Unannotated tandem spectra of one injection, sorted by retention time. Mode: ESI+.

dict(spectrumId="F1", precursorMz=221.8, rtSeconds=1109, mz_array=[221.8, 202.3, 196.9, 196.8, 196.7, 183.9, 164.0, 123.5, 121.1, 89.9, 87.5, 87.5, 87.4, 83.0, 73.6, 59.9, 55.4, 54.1], intensity_array=[100, 58, 12, 34, 11, 2, 3, 3, 3, 4, 4, 10, 5, 7, 14, 2, 2, 2])

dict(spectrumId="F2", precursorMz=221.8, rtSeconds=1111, mz_array=[221.8, 202.4, 202.3, 202.2, 196.9, 196.9, 196.8, 196.8, 196.7, 184.1, 145.2, 87.5, 87.5, 87.5, 83.0, 73.6, 73.6, 68.2], intensity_array=[100, 16, 56, 16, 9, 4, 34, 6, 10, 3, 3, 5, 10, 4, 5, 14, 5, 3])

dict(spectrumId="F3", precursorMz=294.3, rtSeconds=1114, mz_array=[294.3, 294.3, 294.3, 221.8, 202.4, 202.3, 202.2, 196.9, 196.8, 196.8, 196.7, 184.1, 121.4, 89.9, 87.5, 87.5, 87.4, 83.0], intensity_array=[4, 12, 44, 100, 15, 58, 16, 10, 34, 6, 11, 3, 3, 3, 4, 9, 5, 7])

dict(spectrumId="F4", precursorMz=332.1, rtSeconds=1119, mz_array=[332.1, 294.4, 294.3, 294.3, 221.8, 202.4, 202.3, 202.2, 196.9, 196.9, 196.8, 196.8, 196.7, 87.5, 87.5, 87.5, 87.5, 83.0], intensity_array=[17, 6, 47, 3, 100, 16, 57, 17, 12, 5, 35, 7, 11, 5, 3, 10, 5, 6])

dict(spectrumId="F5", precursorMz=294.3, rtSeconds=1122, mz_array=[294.4, 294.3, 221.8, 202.4, 202.3, 202.2, 196.9, 196.9, 196.8, 196.8, 196.8, 196.8, 196.7, 196.7, 87.5, 87.5, 83.0, 73.6], intensity_array=[6, 49, 100, 15, 58, 14, 11, 5, 4, 33, 5, 7, 11, 4, 5, 9, 6, 14])

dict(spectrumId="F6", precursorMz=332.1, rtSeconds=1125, mz_array=[332.2, 294.3, 294.3, 221.8, 202.4, 202.3, 202.2, 197.0, 196.9, 196.9, 196.8, 196.8, 196.7, 184.1, 87.5, 87.5, 87.5, 83.0], intensity_array=[17, 19, 41, 100, 15, 58, 15, 4, 10, 5, 34, 8, 10, 4, 5, 9, 5, 7])

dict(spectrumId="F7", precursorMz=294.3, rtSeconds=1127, mz_array=[294.3, 294.3, 221.8, 202.4, 202.3, 202.2, 196.9, 196.9, 196.8, 196.8, 196.7, 184.1, 87.5, 87.5, 87.5, 87.4, 83.0, 73.6], intensity_array=[45, 4, 100, 14, 56, 15, 9, 6, 34, 6, 10, 4, 4, 10, 4, 6, 6, 14])

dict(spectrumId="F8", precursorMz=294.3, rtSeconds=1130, mz_array=[294.3, 221.8, 202.4, 202.3, 202.2, 196.9, 196.9, 196.9, 196.8, 196.8, 196.8, 196.7, 89.9, 87.5, 87.5, 87.5, 83.0, 73.6], intensity_array=[46, 100, 14, 57, 15, 3, 11, 4, 3, 34, 8, 10, 3, 4, 10, 4, 6, 13])

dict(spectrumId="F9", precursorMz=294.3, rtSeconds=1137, mz_array=[294.3, 294.3, 294.3, 221.9, 221.8, 202.4, 202.3, 202.2, 197.0, 196.9, 196.9, 196.8, 196.8, 196.7, 87.5, 87.5, 87.4, 83.0], intensity_array=[43, 14, 5, 3, 100, 14, 58, 15, 4, 9, 5, 35, 8, 11, 5, 11, 5, 7])

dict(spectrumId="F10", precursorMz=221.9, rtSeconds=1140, mz_array=[221.8, 202.3, 196.9, 196.8, 196.7, 184.1, 183.5, 157.1, 128.0, 97.9, 96.3, 87.5, 87.5, 83.0, 73.6, 60.0, 58.5, 54.2], intensity_array=[100, 57, 10, 33, 11, 3, 3, 2, 2, 2, 3, 6, 10, 8, 14, 2, 2, 3])

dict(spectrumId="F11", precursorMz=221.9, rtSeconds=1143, mz_array=[221.9, 221.8, 202.4, 202.3, 202.2, 196.9, 196.9, 196.8, 196.8, 196.8, 196.7, 89.9, 87.5, 87.5, 87.4, 83.0, 73.6, 73.6], intensity_array=[3, 100, 15, 58, 16, 11, 5, 5, 33, 7, 11, 3, 6, 10, 6, 5, 5, 13])

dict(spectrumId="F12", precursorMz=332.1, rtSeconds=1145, mz_array=[332.1, 313.2, 301.9, 294.3, 221.8, 202.4, 202.3, 202.2, 196.9, 196.8, 196.7, 184.1, 160.5, 140.9, 90.2, 87.5, 87.4, 83.0], intensity_array=[18, 4, 3, 45, 100, 15, 56, 16, 12, 32, 11, 3, 3, 3, 3, 10, 3, 6])

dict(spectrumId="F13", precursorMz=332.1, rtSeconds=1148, mz_array=[332.1, 313.2, 294.3, 294.3, 294.2, 221.8, 202.4, 202.3, 202.2, 196.9, 196.9, 196.8, 196.8, 196.7, 87.5, 87.5, 87.4, 83.0], intensity_array=[16, 5, 5, 50, 4, 100, 17, 59, 17, 9, 7, 35, 7, 12, 4, 10, 4, 7])

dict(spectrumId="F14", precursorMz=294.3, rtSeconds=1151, mz_array=[294.3, 281.9, 221.8, 202.4, 202.3, 196.9, 196.8, 196.7, 193.6, 184.1, 180.4, 89.9, 89.6, 87.5, 87.5, 83.0, 78.8, 73.6], intensity_array=[47, 2, 100, 15, 57, 11, 33, 10, 2, 3, 2, 2, 2, 10, 5, 6, 2, 13])

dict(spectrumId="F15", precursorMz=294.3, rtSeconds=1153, mz_array=[294.3, 221.8, 202.4, 202.3, 202.2, 196.9, 196.9, 196.8, 196.8, 196.8, 196.7, 196.7, 184.1, 87.5, 87.5, 87.5, 83.0, 73.6], intensity_array=[49, 100, 16, 56, 17, 11, 4, 35, 3, 6, 10, 3, 3, 4, 10, 5, 7, 17])

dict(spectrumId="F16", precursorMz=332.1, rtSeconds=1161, mz_array=[332.1, 294.2, 294.2, 221.9, 221.8, 202.4, 202.3, 202.2, 196.9, 196.9, 196.8, 196.8, 196.7, 184.1, 87.5, 87.5, 87.4, 83.0], intensity_array=[18, 41, 4, 3, 100, 15, 56, 17, 11, 5, 34, 9, 11, 4, 5, 10, 5, 7])

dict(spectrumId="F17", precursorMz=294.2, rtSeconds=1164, mz_array=[294.3, 221.9, 221.8, 221.8, 202.4, 202.3, 202.2, 196.9, 196.9, 196.8, 196.8, 196.7, 184.1, 87.5, 87.5, 87.4, 83.0, 73.6], intensity_array=[47, 3, 100, 4, 15, 57, 16, 11, 6, 34, 8, 11, 4, 5, 11, 4, 5, 16])

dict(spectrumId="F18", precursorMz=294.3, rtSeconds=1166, mz_array=[294.3, 221.9, 221.8, 221.8, 204.9, 202.4, 202.3, 202.2, 196.9, 196.9, 196.8, 196.8, 196.7, 87.5, 87.5, 87.4, 83.0, 73.6], intensity_array=[31, 8, 100, 3, 3, 16, 58, 14, 11, 4, 34, 7, 12, 8, 3, 6, 7, 9])

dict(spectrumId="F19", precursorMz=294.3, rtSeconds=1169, mz_array=[294.3, 222.1, 221.8, 202.4, 202.3, 202.2, 196.9, 196.9, 196.8, 196.8, 196.7, 196.7, 89.9, 87.5, 87.5, 87.5, 83.0, 73.6], intensity_array=[50, 3, 100, 15, 57, 17, 11, 5, 35, 6, 10, 4, 4, 5, 9, 4, 5, 17])

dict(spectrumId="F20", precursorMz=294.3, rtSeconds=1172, mz_array=[294.3, 283.8, 266.2, 221.8, 202.4, 202.3, 202.2, 196.9, 196.8, 196.7, 190.4, 184.1, 148.4, 96.2, 87.5, 87.4, 83.4, 83.0], intensity_array=[42, 2, 2, 100, 15, 56, 15, 10, 33, 11, 3, 3, 2, 3, 9, 4, 2, 6])

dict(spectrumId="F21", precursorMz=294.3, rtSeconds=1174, mz_array=[294.3, 281.7, 221.8, 202.3, 196.9, 196.8, 196.7, 152.2, 121.6, 117.7, 89.9, 87.5, 87.5, 85.3, 83.0, 80.8, 71.6], intensity_array=[46, 2, 100, 59, 11, 33, 10, 2, 2, 2, 3, 4, 9, 2, 7, 3, 2])

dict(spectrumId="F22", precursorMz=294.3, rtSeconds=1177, mz_array=[294.3, 227.0, 221.8, 202.3, 202.2, 196.9, 196.8, 196.7, 184.1, 153.1, 138.3, 137.7, 123.7, 111.4, 90.2, 87.5, 87.5, 83.0], intensity_array=[45, 2, 100, 57, 16, 11, 35, 11, 2, 2, 2, 2, 2, 3, 3, 4, 10, 4])

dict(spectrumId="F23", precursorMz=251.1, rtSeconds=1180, mz_array=[221.8, 202.4, 202.3, 202.2, 196.9, 196.9, 196.8, 196.8, 196.8, 196.7, 89.9, 87.5, 87.5, 87.5, 87.5, 83.0, 73.6, 73.6], intensity_array=[100, 15, 57, 14, 11, 7, 4, 32, 8, 11, 4, 4, 3, 9, 5, 6, 11, 8])

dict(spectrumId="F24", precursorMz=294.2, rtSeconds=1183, mz_array=[294.3, 250.1, 221.8, 202.3, 196.9, 196.8, 196.7, 196.7, 184.1, 169.5, 161.8, 159.1, 89.9, 87.5, 87.5, 87.4, 83.0, 73.6], intensity_array=[50, 3, 100, 57, 10, 34, 11, 3, 2, 3, 2, 3, 5, 5, 10, 3, 5, 17])

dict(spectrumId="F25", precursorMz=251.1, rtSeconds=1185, mz_array=[226.0, 221.8, 202.3, 196.9, 196.8, 196.7, 183.9, 125.3, 115.9, 92.3, 89.9, 87.5, 83.5, 83.0, 73.6, 67.7, 63.6], intensity_array=[2, 100, 58, 11, 32, 11, 3, 2, 2, 2, 3, 10, 2, 4, 15, 2, 2])

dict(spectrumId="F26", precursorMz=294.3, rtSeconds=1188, mz_array=[294.3, 289.7, 288.6, 227.5, 221.8, 202.3, 196.9, 196.8, 196.7, 184.1, 168.0, 96.8, 90.8, 89.9, 87.5, 83.0, 81.4, 73.6], intensity_array=[45, 3, 2, 2, 100, 56, 10, 34, 11, 4, 2, 2, 2, 3, 10, 6, 2, 12])

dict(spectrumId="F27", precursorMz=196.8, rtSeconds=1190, mz_array=[196.9, 196.9, 196.9, 196.8, 196.8, 196.7, 196.7, 196.7, 184.1, 184.1, 98.6, 87.5, 87.5, 87.4, 83.0, 73.6, 71.8, 55.5], intensity_array=[8, 30, 16, 100, 21, 27, 9, 8, 11, 9, 7, 8, 31, 14, 19, 47, 7, 49])

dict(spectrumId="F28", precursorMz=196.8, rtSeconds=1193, mz_array=[196.9, 196.9, 196.8, 196.8, 196.7, 184.2, 184.1, 183.9, 89.9, 87.5, 87.5, 87.5, 87.4, 83.0, 73.6, 73.6, 73.6, 55.5], intensity_array=[31, 14, 100, 22, 31, 9, 9, 9, 9, 13, 29, 10, 13, 21, 21, 44, 15, 47])

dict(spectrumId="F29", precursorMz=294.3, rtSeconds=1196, mz_array=[294.2, 250.1, 221.8, 202.3, 202.2, 196.9, 196.8, 196.7, 184.1, 183.7, 174.0, 90.2, 89.9, 87.5, 87.5, 87.4, 83.0, 73.6], intensity_array=[47, 3, 100, 57, 16, 10, 34, 11, 4, 3, 2, 3, 3, 6, 10, 4, 6, 13])

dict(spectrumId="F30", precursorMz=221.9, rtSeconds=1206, mz_array=[221.9, 202.4, 202.3, 202.2, 196.9, 196.9, 196.8, 196.8, 196.8, 196.7, 183.9, 89.9, 87.5, 87.5, 87.4, 83.0, 73.6, 73.6], intensity_array=[100, 16, 56, 17, 12, 5, 32, 4, 6, 10, 3, 4, 4, 11, 5, 7, 7, 14])

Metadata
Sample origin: Streptomyces sp.
Strain: MA37
Method: HR-ESI-MS
Study: Legonoxamine B siderophore
